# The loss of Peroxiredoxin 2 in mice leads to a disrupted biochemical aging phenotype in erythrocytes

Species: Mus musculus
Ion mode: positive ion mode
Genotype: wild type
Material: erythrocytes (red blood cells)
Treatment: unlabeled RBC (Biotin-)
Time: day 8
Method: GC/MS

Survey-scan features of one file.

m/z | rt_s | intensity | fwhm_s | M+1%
157.1 | 884 | 9.4e5 | 1 | -
70.2 | 884 | 9.2e5 | 2 | -
191.2 | 884 | 9.1e5 | 2 | -
215.3 | 884 | 9.0e5 | 1 | -
171.2 | 884 | 8.9e5 | 1 | -
233.2 | 884 | 8.8e5 | 2 | -
155.1 | 884 | 8.7e5 | 1 | -
189.2 | 884 | 8.4e5 | 1 | -
326.4 | 884 | 8.2e5 | 1 | -
193.2 | 884 | 8.0e5 | 2 | -
206.3 | 884 | 7.5e5 | 2 | -
214.3 | 884 | 7.4e5 | 1 | -
162.2 | 884 | 7.4e5 | 2 | -
115.1 | 884 | 7.2e5 | 1 | -
185.2 | 884 | 7.0e5 | 1 | -
245.3 | 884 | 6.9e5 | 1 | -
110.2 | 884 | 6.7e5 | 2 | -
174.2 | 884 | 5.9e5 | 1 | -
68.1 | 884 | 5.6e5 | 2 | -
187.3 | 884 | 5.5e5 | 1 | -
101.1 | 884 | 5.2e5 | 1 | -
169.2 | 884 | 5.2e5 | 1 | -
104.1 | 884 | 5.1e5 | 1 | -
273.4 | 884 | 5.1e5 | 2 | -
200.3 | 884 | 4.8e5 | 1 | -
227.2 | 884 | 4.6e5 | 1 | -
202.3 | 884 | 4.6e5 | 1 | -
229.3 | 884 | 4.4e5 | 1 | -
209.1 | 884 | 4.3e5 | 9 | -
103.1 | 884 | 4.3e5 | 1 | -
195.2 | 884 | 4.3e5 | 1 | -
241.2 | 884 | 3.9e5 | 1 | -
216.3 | 884 | 3.9e5 | 1 | -
186.2 | 884 | 3.9e5 | 2 | -
188.2 | 884 | 3.5e5 | 2 | -
325.0 | 884 | 3.5e5 | 3 | -
53.1 | 884 | 3.5e5 | 1 | -
228.2 | 884 | 3.5e5 | 1 | -
183.2 | 884 | 3.2e5 | 1 | -
340.4 | 884 | 3.1e5 | 2 | -
457.5 | 884 | 3.0e5 | 1 | -
352.2 | 884 | 3.0e5 | 1 | -
206.4 | 894 | 4.6e5 | 4 | -
206.3 | 913 | 5.0e5 | 2 | -
206.5 | 918 | 3.6e5 | 2 | -
206.4 | 923 | 4.5e5 | 2 | -
146.6 | 931 | 3.5e5 | 2 | -
72.5 | 946 | 3.8e5 | 2 | -
341.1 | 951 | 5.1e5 | 69 | -
311.3 | 957 | 5.7e5 | 3 | -
206.3 | 960 | 3.8e5 | 1 | -
206.6 | 976 | 4.0e5 | 2 | -
311.3 | 984 | 4.6e5 | 2 | 27
206.3 | 994 | 3.4e5 | 3 | -
72.4 | 1000 | 3.8e5 | 2 | -
280.6 | 1018 | 3.1e5 | 2 | -
72.5 | 1027 | 3.1e5 | 2 | -
206.5 | 1048 | 8.0e5 | 2 | -
206.3 | 1053 | 3.1e5 | 6 | -
72.4 | 1071 | 3.7e5 | 3 | -
